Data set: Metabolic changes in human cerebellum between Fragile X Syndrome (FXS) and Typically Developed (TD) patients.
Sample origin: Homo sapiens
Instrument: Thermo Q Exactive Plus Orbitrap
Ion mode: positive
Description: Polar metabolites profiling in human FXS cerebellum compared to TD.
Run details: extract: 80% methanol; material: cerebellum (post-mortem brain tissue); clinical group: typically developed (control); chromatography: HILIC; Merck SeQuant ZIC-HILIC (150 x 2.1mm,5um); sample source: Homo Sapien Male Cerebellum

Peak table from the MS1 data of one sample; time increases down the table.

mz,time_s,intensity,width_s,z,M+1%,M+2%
219.028,785,5.7e4,19,-,-,-
317.060,785,4.2e4,22,-,-,-
175.045,785,3.6e4,9,-,-,-
705.222,786,3.3e5,22,-,-,-
705.556,786,1.4e5,12,-,-,-
845.864,786,9.2e4,17,-,-,-
235.098,786,4.2e4,22,-,-,-
159.987,786,4.1e4,221,-,-,-
304.175,786,2.9e4,10,-,-,-
846.064,788,1.2e5,10,-,-,-
129.114,788,6.1e4,33,-,-,-
293.013,788,3.4e4,16,-,-,-
130.050,788,2.9e4,14,-,-,-
136.076,788,2.5e4,7,-,-,-
120.102,788,2.4e4,10,-,-,-
120.066,789,3.2e4,73,-,-,-
212.165,789,3.0e4,9,-,-,-
134.081,791,7.1e4,25,-,-,-
181.014,791,3.9e4,163,-,-,-
153.102,791,3.2e4,38,-,-,-
132.089,791,2.6e4,29,-,-,-
536.165,791,2.3e4,6,-,-,-
650.897,792,8.1e4,13,-,-,-
712.078,792,6.5e4,15,-,-,-
260.172,792,4.2e4,22,-,-,-
125.108,792,3.2e4,41,-,-,-
164.107,792,3.1e4,15,-,-,-
195.088,792,3.0e4,25,-,-,-
158.922,792,2.9e4,26,-,-,-
81.070,792,2.5e4,26,-,-,-
160.116,794,2.2e4,17,-,-,-
212.105,797,5.3e4,68,-,-,-
766.775,799,5.0e4,15,-,-,-
237.955,799,2.9e4,102,-,-,-
400.305,799,2.9e4,28,-,-,-
150.991,799,2.4e4,7,-,-,-
134.081,801,8.6e4,6,-,-,-
258.206,801,3.2e4,41,-,-,-
258.939,801,3.0e4,100,-,-,-
139.087,801,2.8e4,26,-,-,-
192.138,801,2.8e4,38,-,-,-
136.912,801,2.8e4,28,-,-,-
211.169,801,2.4e4,15,-,-,-
489.361,802,4.2e4,176,-,-,-
325.220,802,3.2e4,33,-,-,-
119.957,802,3.0e4,29,-,-,-
212.081,802,2.8e4,25,-,-,-
172.112,802,2.7e4,16,-,-,-
239.106,802,2.7e4,77,-,-,-
144.065,802,2.6e4,7,-,-,-
285.200,804,2.9e4,19,-,-,-
219.174,804,2.9e4,23,-,-,-
154.913,804,2.8e4,7,-,-,-
94.066,804,2.8e4,38,-,-,-
437.345,804,2.6e4,16,-,-,-
151.087,804,2.2e4,15,-,-,-
73.077,807,3.0e4,73,-,-,-
139.050,807,2.7e4,35,-,-,-
308.279,807,2.7e4,15,-,-,-
166.123,807,2.2e4,10,-,-,-
278.898,808,3.1e4,29,-,-,-
122.007,808,2.7e4,16,-,-,-
100.040,808,2.4e4,22,-,-,-
125.082,810,3.0e4,15,-,-,-
173.165,810,2.9e4,17,-,-,-
134.081,811,7.2e4,13,-,-,-
148.060,811,2.9e4,16,-,-,-
124.112,811,2.9e4,70,-,-,-
180.138,811,2.6e4,45,-,-,-
229.236,811,2.6e4,12,-,-,-
115.095,811,2.1e4,17,-,-,-
252.163,813,3.8e4,10,-,-,-
184.889,813,3.3e4,28,-,-,-
164.107,813,2.7e4,10,-,-,-
169.122,813,2.2e4,15,-,-,-
622.443,813,2.0e4,16,-,-,-
171.142,814,2.8e4,49,-,-,-
159.149,814,2.7e4,16,-,-,-
304.175,814,2.6e4,12,-,-,-
136.076,814,2.4e4,38,-,-,-
251.200,814,2.3e4,17,-,-,-
238.952,815,3.5e4,138,-,-,-
169.097,815,2.5e4,30,-,-,-
143.118,815,2.4e4,16,-,-,-
187.097,815,2.3e4,19,-,-,-
274.274,817,4.6e4,225,-,-,-
189.122,817,2.8e4,19,-,-,-
89.073,817,2.7e4,12,-,-,-
255.195,818,2.4e4,29,-,-,-
190.050,818,2.3e4,20,-,-,-
214.971,820,4.3e4,224,-,-,-
294.227,820,3.3e4,105,-,-,-
120.102,820,3.1e4,42,-,-,-
171.101,820,2.6e4,16,-,-,-
140.082,820,2.5e4,7,-,-,-
881.331,821,4.2e4,13,-,-,-
154.123,821,2.8e4,68,-,-,-
272.222,821,2.4e4,28,-,-,-
239.128,821,2.2e4,12,-,-,-
124.087,823,5.3e4,19,-,-,-
881.108,823,4.0e4,7,-,-,-
147.076,823,3.6e4,35,-,-,-
365.105,823,2.6e4,29,-,-,-
184.133,823,2.3e4,32,-,-,-
258.170,823,2.2e4,19,-,-,-
216.878,824,3.1e4,44,-,-,-
160.116,824,2.5e4,22,-,-,-
208.133,826,2.7e4,9,-,-,-
399.250,826,2.5e4,10,-,-,-
123.080,826,2.3e4,23,-,-,-
136.112,827,3.1e4,64,-,-,-
132.981,827,3.0e4,128,-,-,-
158.922,827,2.9e4,62,-,-,-
140.996,827,2.4e4,17,-,-,-
134.081,828,7.8e4,25,-,-,-
140.972,828,2.5e4,12,-,-,-
666.468,828,2.3e4,16,-,-,-
148.060,828,2.1e4,9,-,-,-
835.156,830,4.8e4,12,-,-,-
297.242,830,3.5e4,49,-,-,-
91.030,830,3.4e4,151,-,-,-
200.201,830,2.3e4,16,-,-,-
225.185,830,2.1e4,16,-,-,-
88.073,831,4.4e4,94,-,-,-
212.085,833,6.6e4,25,-,-,-
686.200,833,2.5e4,30,-,-,-
81.070,833,2.4e4,23,-,-,-
755.622,834,3.6e4,9,-,-,-
209.154,834,3.2e4,62,-,-,-
114.055,834,3.2e4,46,-,-,-
122.006,834,2.3e4,7,-,-,-
116.976,834,2.1e4,12,-,-,-
74.098,836,1.5e5,19,-,-,-
991.309,836,2.8e4,12,-,-,-
138.055,836,2.5e4,15,-,-,-
420.331,836,2.3e4,17,-,-,-
182.190,836,2.1e4,15,-,-,-
138.091,837,3.4e4,74,-,-,-
74.100,837,2.6e4,7,-,-,-
117.066,839,3.0e4,49,-,-,-
336.311,839,2.1e4,17,-,-,-
213.148,840,2.8e4,48,-,-,-
184.170,840,2.5e4,16,-,-,-
184.073,842,2.6e4,30,-,-,-
150.991,842,2.6e4,25,-,-,-
307.948,842,2.6e4,12,-,-,-
160.108,842,2.5e4,48,-,-,-
238.936,842,2.3e4,67,-,-,-
146.154,842,2.3e4,10,-,-,-
144.065,842,2.2e4,32,-,-,-
134.081,843,7.4e4,7,-,-,-
136.912,843,2.7e4,17,-,-,-
137.071,843,2.4e4,13,-,-,-
158.992,843,2.2e4,13,-,-,-
155.920,843,2.1e4,9,-,-,-
219.174,844,3.1e4,77,-,-,-
137.025,844,2.4e4,12,-,-,-
219.027,844,2.4e4,15,-,-,-
133.086,844,2.3e4,12,-,-,-
89.073,844,2.2e4,46,-,-,-
200.201,846,2.5e4,13,-,-,-
212.106,847,4.9e4,26,-,-,-
140.996,847,2.7e4,36,-,-,-
258.206,847,2.7e4,19,-,-,-
131.082,847,2.1e4,23,-,-,-
224.958,849,3.0e4,67,-,-,-
208.133,849,2.4e4,15,-,-,-
147.065,849,2.4e4,19,-,-,-
184.133,849,2.2e4,9,-,-,-
80.050,850,3.4e4,62,-,-,-
190.050,850,2.5e4,10,-,-,-
198.962,850,2.4e4,13,-,-,-
223.169,850,2.1e4,29,-,-,-
124.041,852,3.9e4,147,-,-,-
196.126,852,2.2e4,7,-,-,-
437.345,852,2.1e4,17,-,-,-
88.074,853,3.8e4,15,-,-,-
126.078,853,2.4e4,10,-,-,-
122.006,853,2.2e4,16,-,-,-
195.088,853,2.1e4,7,-,-,-
155.047,853,2.1e4,15,-,-,-
117.066,855,3.5e4,94,-,-,-
143.118,855,3.1e4,49,-,-,-
83.050,855,2.9e4,17,-,-,-
183.149,855,2.8e4,12,-,-,-
160.116,855,2.5e4,10,-,-,-
253.180,855,2.3e4,26,-,-,-
136.076,855,2.1e4,13,-,-,-
201.976,856,3.4e4,84,-,-,-
991.246,856,2.7e4,10,-,-,-
201.123,856,2.4e4,19,-,-,-
120.089,856,2.1e4,20,-,-,-
300.906,858,2.1e4,28,-,-,-
300.253,858,2.1e4,23,-,-,-
134.081,859,8.1e4,16,-,-,-
115.954,859,3.9e4,186,-,-,-
286.958,859,2.5e4,16,-,-,-
173.165,859,2.4e4,30,-,-,-
212.106,860,6.4e4,41,-,-,-
147.076,860,2.8e4,44,-,-,-
